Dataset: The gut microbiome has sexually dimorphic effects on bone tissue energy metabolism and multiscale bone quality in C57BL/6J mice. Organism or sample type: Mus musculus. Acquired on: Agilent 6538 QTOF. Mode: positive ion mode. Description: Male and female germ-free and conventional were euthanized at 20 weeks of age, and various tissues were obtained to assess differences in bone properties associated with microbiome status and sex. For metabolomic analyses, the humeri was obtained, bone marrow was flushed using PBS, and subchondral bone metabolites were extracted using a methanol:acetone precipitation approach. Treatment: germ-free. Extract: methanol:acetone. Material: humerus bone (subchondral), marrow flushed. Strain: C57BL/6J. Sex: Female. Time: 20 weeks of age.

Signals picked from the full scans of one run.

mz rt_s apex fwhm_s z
345.902 131 1.3e4 25 -
903.555 133 8.3e4 11 1
451.212 133 2.4e4 23 -
463.274 134 5.3e4 11 2
203.046 134 2.9e4 22 -
160.132 134 1.8e4 14 -
473.193 134 1.5e4 8 -
889.538 135 3.0e5 11 1
456.264 135 2.0e5 11 2
217.103 135 2.2e4 20 -
991.606 135 1.7e4 30 1
104.990 135 1.6e4 26 -
437.190 135 1.1e4 22 -
305.154 137 1.7e6 16 1
517.218 137 1.5e4 15 -
116.106 137 1.3e4 26 -
345.145 137 1.1e4 10 -
508.303 137 1.0e4 12 -
841.536 138 2.3e5 14 1
432.267 138 1.8e5 11 2
977.593 139 3.2e4 30 1
495.231 142 2.1e4 20 -
413.891 142 1.1e4 23 -
566.855 142 1.1e4 8 -
102.088 144 9.3e4 33 -
260.925 144 1.8e4 26 -
101.058 144 1.6e4 29 -
175.952 144 1.2e4 20 -
481.879 144 1.1e4 19 -
634.839 144 1.0e4 16 -
617.850 144 1.0e4 15 -
485.282 145 9.4e4 11 2
243.936 145 5.8e4 30 -
947.577 145 4.5e4 18 1
160.127 145 3.0e4 37 -
549.861 145 1.1e4 19 -
933.562 146 1.1e5 27 1
120.101 146 7.5e4 29 -
929.592 146 6.5e4 27 1
464.885 146 1.2e4 22 -
478.275 148 2.3e5 12 2
475.799 148 1.5e4 8 -
349.176 149 1.7e6 15 -
885.568 149 1.3e5 27 1
351.180 149 4.3e4 14 -
532.877 149 1.0e4 18 -
454.276 150 3.1e5 12 2
350.184 150 2.4e5 15 -
327.197 150 2.3e4 11 -
451.796 150 1.9e4 10 2
123.088 152 6.0e5 63 -
365.153 152 6.6e4 11 -
462.264 152 2.1e4 8 -
344.222 152 1.8e4 10 -
901.538 152 1.5e4 7 -
447.901 153 1.1e4 8 -
332.325 154 2.9e4 23 -
158.959 154 2.4e4 30 -
385.171 154 1.4e4 18 -
522.300 156 7.7e4 29 2
226.948 156 7.6e4 18 -
304.292 156 3.4e4 20 -
539.262 156 1.7e4 20 -
416.278 156 1.5e4 12 -
507.300 157 1.0e5 14 2
515.282 157 2.3e4 10 2
504.820 157 1.7e4 8 -
234.976 157 1.5e4 16 -
340.349 157 1.4e4 19 -
430.908 157 1.0e4 8 -
500.290 158 1.8e5 15 2
324.241 158 9.7e4 22 1
497.812 158 2.4e4 12 -
212.140 158 1.3e4 76 -
509.276 158 1.2e4 7 -
498.301 160 2.2e5 26 -
508.280 160 4.5e4 7 2
410.177 160 4.0e4 15 -
296.205 160 2.0e4 33 -
258.275 160 1.8e4 50 -
993.567 160 1.3e4 7 -
104.104 161 9.9e5 22 1
372.238 161 1.6e5 49 1
202.987 161 5.4e4 14 -
388.249 161 3.8e4 15 -
499.311 161 3.4e4 10 2
945.565 161 2.2e4 12 1
371.219 161 2.1e4 15 -
316.980 161 2.1e4 11 -
393.206 163 1.4e6 15 1
476.292 163 3.1e5 25 2
409.178 163 2.4e5 14 1
358.222 163 9.5e4 52 1
484.279 163 7.4e4 11 2
473.813 163 4.3e4 14 2
230.245 163 3.5e4 50 -
181.007 164 1.2e5 22 -
344.209 165 2.5e4 50 -
313.048 167 3.1e4 20 -
218.962 168 1.3e4 11 -
529.310 169 5.8e4 33 2
196.982 169 2.4e4 19 -
537.801 169 1.9e4 11 -
526.833 169 1.4e4 10 -
583.285 169 1.4e4 22 -
137.041 171 3.4e5 20 1
159.025 171 6.6e4 19 -
110.031 171 2.1e4 20 -
119.032 171 1.8e4 20 -
140.103 171 1.4e4 12 -
291.062 172 4.8e4 20 -
387.133 172 3.1e4 8 -
519.823 172 2.2e4 14 -
456.131 172 1.6e4 14 -
307.041 172 1.1e4 5 -
548.842 172 1.0e4 25 -
432.274 173 8.6e4 14 1
530.287 173 4.3e4 16 2
137.106 173 2.8e4 93 -
415.250 173 2.0e4 11 -
124.086 175 1.0e6 40 1
138.101 175 1.2e5 54 -
517.835 175 4.1e4 25 2
503.813 175 1.5e4 10 2
437.227 176 1.2e6 14 1
453.201 176 4.7e5 14 1
506.290 176 1.3e5 14 2
498.806 176 1.2e5 26 2
495.827 176 5.0e4 16 2
973.618 176 2.8e4 25 1
989.592 176 2.0e4 14 1
514.280 176 1.9e4 11 2
460.307 176 1.3e4 10 -
319.132 179 1.3e4 25 -
166.128 179 1.2e4 44 -
385.171 180 2.8e4 7 -
453.164 180 1.1e4 15 -
371.159 182 1.2e5 8 1
357.143 182 5.7e4 16 -
439.141 182 2.6e4 10 -
573.332 182 2.3e4 11 -
553.234 182 2.2e4 7 -
477.226 182 1.5e4 12 -
507.128 182 1.3e4 5 -
551.322 183 5.1e4 33 -
343.126 183 2.9e4 18 -
559.312 184 3.2e4 22 2
139.104 184 1.1e4 37 -
363.155 186 7.3e4 18 -
476.299 186 4.6e4 14 1
152.115 186 1.7e4 98 -
252.987 186 1.6e4 7 -
560.308 186 1.3e4 11 -
379.134 186 1.2e4 12 -
364.164 186 1.2e4 12 -
205.063 187 1.4e5 29 1
544.313 187 4.7e4 44 2
552.302 187 4.0e4 16 2
244.072 187 3.1e4 20 -
497.230 188 4.1e5 12 1
227.048 188 6.2e4 27 -
536.794 188 1.6e4 19 -
1017.642 188 1.3e4 20 -
1033.614 188 1.2e4 19 -
320.090 188 1.1e4 14 -
481.253 190 1.0e6 14 1
520.315 190 2.6e5 20 2
528.302 190 1.5e5 22 2
521.323 190 4.1e4 10 -
539.852 190 2.8e4 20 2
291.068 190 1.3e4 14 -
521.823 190 1.2e4 16 -
525.827 190 1.1e4 19 -
549.241 191 1.9e4 12 -
504.328 191 1.1e4 8 -
295.033 191 1.1e4 20 -
130.155 193 8.6e4 53 -
315.156 194 3.1e4 49 -
522.801 195 3.1e4 5 2
530.287 195 2.1e4 15 -
521.252 195 2.0e4 12 -
598.391 195 1.2e4 10 2
407.182 197 8.7e4 18 1
573.332 197 4.0e4 15 2
581.321 197 2.8e4 23 2
423.154 197 1.7e4 19 -
156.100 197 1.3e4 12 -
107.965 197 1.2e4 19 -
105.951 198 7.9e4 22 -
603.335 198 1.5e4 15 2
103.952 199 1.7e5 22 -
566.325 199 3.6e4 27 2
574.315 199 2.3e4 26 2
595.850 201 1.5e4 18 2
525.285 202 7.1e5 12 -
158.959 202 1.6e4 19 -
588.343 202 1.4e4 14 2
541.259 203 2.5e5 11 1
542.327 203 2.4e5 19 2
526.282 203 1.7e5 12 1
550.318 203 1.4e5 19 2
226.948 203 6.0e4 18 -
593.272 203 2.7e4 11 1
558.301 203 2.6e4 19 2
576.326 203 1.7e4 16 2
242.922 203 1.6e4 16 -
572.325 205 6.3e4 7 2
525.413 205 1.7e4 10 -
580.315 205 1.5e4 8 -
564.341 206 1.5e5 8 2
451.212 206 4.2e4 11 -
148.110 206 2.2e4 26 -
595.349 206 2.0e4 19 -
565.275 206 1.8e4 8 -
386.216 206 1.0e4 10 -
216.918 208 3.0e4 7 -
150.123 208 2.8e4 18 -
620.402 208 1.1e4 18 2
208.886 208 1.1e4 8 -
206.890 209 1.6e4 7 -
256.818 209 1.5e4 8 -
162.123 209 1.5e4 19 -
254.821 209 1.3e4 7 -
214.136 210 6.1e5 8 1
116.106 210 2.3e4 15 -
134.093 210 1.7e4 22 -
284.179 212 3.7e4 8 1
175.150 212 2.5e4 12 -
467.182 212 1.1e4 12 -
192.155 213 4.4e5 12 1
174.143 213 2.4e5 12 -
156.135 213 3.7e4 14 -
118.120 213 2.8e4 15 -
130.104 213 2.4e4 10 -
134.113 213 2.4e4 18 -
137.110 213 1.0e4 16 -
102.088 214 2.0e5 16 1
120.101 214 1.8e5 8 1
160.132 214 7.7e4 15 -
136.110 214 6.5e4 16 -
108.077 214 3.4e4 19 -
101.058 214 3.4e4 8 -
121.086 214 1.1e4 18 -
122.095 216 3.0e5 84 -
1121.665 218 1.1e4 12 1
112.895 220 1.4e5 29 -
114.891 220 6.9e4 29 -
365.100 220 2.8e4 14 -
381.073 220 1.4e4 15 -
569.309 221 1.0e5 14 1
585.277 223 1.1e5 14 1
104.104 228 8.2e6 30 1
104.403 229 1.8e4 12 -
104.495 229 1.2e4 12 -
112.046 231 5.4e4 42 -
586.354 231 4.0e4 14 2
1165.695 231 1.5e4 15 1
588.343 231 1.2e4 11 2
162.145 231 1.0e4 16 -
594.340 232 6.6e4 11 2
602.328 232 3.3e4 11 2
266.068 232 2.7e4 42 -
596.325 232 1.5e4 15 2
282.043 233 3.4e4 22 -
162.109 233 3.1e4 22 -
629.305 235 1.9e5 11 1
613.337 235 1.4e5 10 1
232.891 236 1.3e4 19 -
318.157 236 1.0e4 8 -
206.170 237 6.5e4 15 1
122.923 237 1.1e4 14 -
250.196 239 5.3e4 16 -
162.123 239 1.6e4 49 -
192.121 240 1.9e4 22 -
618.343 242 1.9e4 12 2
192.010 242 1.5e4 19 -
610.352 242 1.4e4 11 2
624.341 243 4.2e4 14 2
316.206 243 1.2e4 18 -
626.333 243 1.0e4 10 2
132.075 244 7.5e4 15 -
616.355 244 7.0e4 14 2
608.369 244 3.8e4 14 2
138.101 244 2.9e4 35 -
136.045 244 1.1e4 15 -
154.056 244 1.1e4 11 -
169.983 246 1.7e5 25 1
185.958 246 1.0e5 30 -
201.928 246 5.9e4 35 -
148.000 246 4.8e4 10 -
332.953 246 3.9e4 11 -
126.019 246 2.6e4 11 -
479.950 246 2.2e4 10 -
348.923 246 2.0e4 11 -
463.970 246 1.9e4 8 -
187.955 246 1.3e4 27 -
495.920 246 1.2e4 8 -
390.912 246 1.0e4 12 -
316.980 247 3.4e4 10 -
673.330 248 1.7e5 10 1
203.929 248 1.2e4 34 -
657.363 250 1.0e5 10 1
340.176 250 3.4e4 10 2
640.354 254 1.6e4 12 2
713.326 254 1.3e4 11 1
137.106 254 1.3e4 30 -
648.343 254 1.2e4 10 -
638.367 257 5.5e4 12 2
646.352 257 4.7e4 11 2
130.155 257 4.0e4 60 -
630.378 257 2.6e4 12 2
305.957 258 1.1e4 27 -
103.952 259 7.8e4 60 -
321.928 261 1.4e4 26 -
717.363 263 1.1e5 10 1
701.385 263 4.8e4 10 1
362.189 263 4.3e4 10 -
370.175 263 1.4e4 10 2
362.685 265 1.3e4 8 -
670.356 265 1.2e4 11 2
652.397 266 1.2e4 12 2
160.127 266 1.2e4 16 -
105.951 267 3.8e4 59 -
137.110 267 1.0e4 40 -
660.380 269 3.6e4 12 2
757.353 269 1.0e4 8 -
668.367 270 4.7e4 11 2
167.152 273 2.9e4 38 -
242.922 273 1.7e4 14 -
102.127 274 3.9e5 27 1
192.034 277 1.9e4 10 -
176.062 277 1.6e4 10 -
692.369 277 1.2e4 11 2
188.065 277 1.1e4 8 -
106.108 277 1.0e4 14 -
120.078 278 1.4e5 7 -
132.075 278 9.2e4 10 1
250.196 278 6.1e4 8 1
206.170 278 5.3e4 10 1
348.176 278 4.0e4 10 1
332.198 278 3.1e4 10 -
132.099 278 2.6e4 8 -
103.053 278 2.4e4 8 -
294.221 278 2.4e4 10 -
400.174 278 2.2e4 10 2
266.193 278 1.9e4 8 -
208.007 278 1.5e4 11 -
288.174 278 1.4e4 11 -
332.179 278 1.4e4 5 -
104.236 278 1.4e4 15 -
304.147 278 1.3e4 10 -
104.246 278 1.3e4 25 -
222.164 278 1.3e4 12 -
392.688 278 1.2e4 10 -
104.257 278 1.2e4 5 -
226.022 278 1.0e4 7 -
316.206 278 1.0e4 7 -
241.996 278 1.0e4 10 -
761.388 280 8.8e4 8 1
392.199 280 5.4e4 5 1
136.074 280 2.7e4 7 -
162.109 280 2.5e4 8 -
310.218 280 2.0e4 10 -
745.408 280 1.8e4 10 1
384.196 280 1.4e4 10 2
242.012 280 1.1e4 8 -
232.149 280 1.1e4 11 -
690.376 281 4.4e4 14 2
354.244 281 1.1e4 7 -
682.394 282 2.3e4 12 2
176.159 282 1.4e4 10 -
122.923 284 3.6e4 20 -
436.224 284 1.7e4 10 -
258.896 285 1.7e4 22 -
274.870 285 1.4e4 18 -
208.007 288 2.2e4 7 -
792.543 288 1.6e4 10 -
141.134 288 1.3e4 15 -
207.982 289 3.7e4 12 -
176.062 289 2.2e4 8 -
764.510 289 1.1e4 8 -
192.010 291 6.8e4 11 -
139.121 291 3.4e4 10 -
207.987 291 3.4e4 18 -
489.113 291 1.3e4 18 -
304.147 291 1.2e4 8 -
113.105 291 1.1e4 15 -
422.189 292 3.3e4 5 2
345.061 292 2.0e4 8 -
200.064 292 1.2e4 8 -
267.107 292 1.1e4 5 -
162.109 293 7.2e4 14 -
805.411 293 5.2e4 8 1
414.202 293 3.8e4 8 2
188.065 293 3.5e4 12 -
712.397 293 2.6e4 8 2
329.087 293 1.4e4 10 -
192.121 295 2.0e5 10 -
176.035 295 4.9e4 11 -
406.214 295 2.7e4 10 2
